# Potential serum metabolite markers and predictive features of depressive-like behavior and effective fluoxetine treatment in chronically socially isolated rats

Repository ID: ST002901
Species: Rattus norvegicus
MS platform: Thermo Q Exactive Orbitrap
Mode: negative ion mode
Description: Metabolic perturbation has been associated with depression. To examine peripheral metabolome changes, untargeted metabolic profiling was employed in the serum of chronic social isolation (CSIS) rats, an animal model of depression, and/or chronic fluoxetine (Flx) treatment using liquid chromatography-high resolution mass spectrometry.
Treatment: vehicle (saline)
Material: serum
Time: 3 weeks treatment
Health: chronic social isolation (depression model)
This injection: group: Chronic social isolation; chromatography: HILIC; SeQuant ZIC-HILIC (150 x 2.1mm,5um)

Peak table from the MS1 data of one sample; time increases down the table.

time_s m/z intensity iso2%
466 392.0206 2.3e5 -
466 390.0227 2.3e5 -
466 513.1617 2.1e5 -
466 393.6643 1.8e5 -
466 261.0073 1.8e5 -
466 290.6951 1.4e5 -
466 302.6816 1.4e5 -
466 345.7189 7.8e4 -
466 228.9718 7.5e4 -
466 230.9700 6.3e4 -
466 301.6831 6.2e4 -
466 221.0126 5.3e4 -
466 369.6136 5.3e4 -
466 303.6810 5.0e4 -
466 260.7676 4.9e4 -
466 148.9052 4.0e4 -
466 491.1603 3.9e4 -
466 134.0008 2.8e4 -
466 385.7102 2.7e4 -
466 100.0049 2.7e4 -
466 73.6736 2.4e4 -
469 80.9195 3.7e5 -
469 447.0595 3.1e5 -
469 451.0066 2.7e5 -
469 449.0088 2.6e5 -
469 369.0827 1.1e5 -
469 89.0342 1.1e5 -
469 178.8450 8.9e4 -
469 231.0626 7.5e4 -
469 180.8428 7.5e4 -
469 89.0164 6.9e4 -
469 89.0147 5.9e4 -
469 78.9107 5.7e4 -
469 305.6793 4.5e4 -
469 308.6760 3.8e4 -
469 89.0077 2.9e4 -
469 236.0566 2.5e4 -
469 226.8477 2.4e4 -
472 341.0877 2.8e5 -
472 287.0077 2.4e5 -
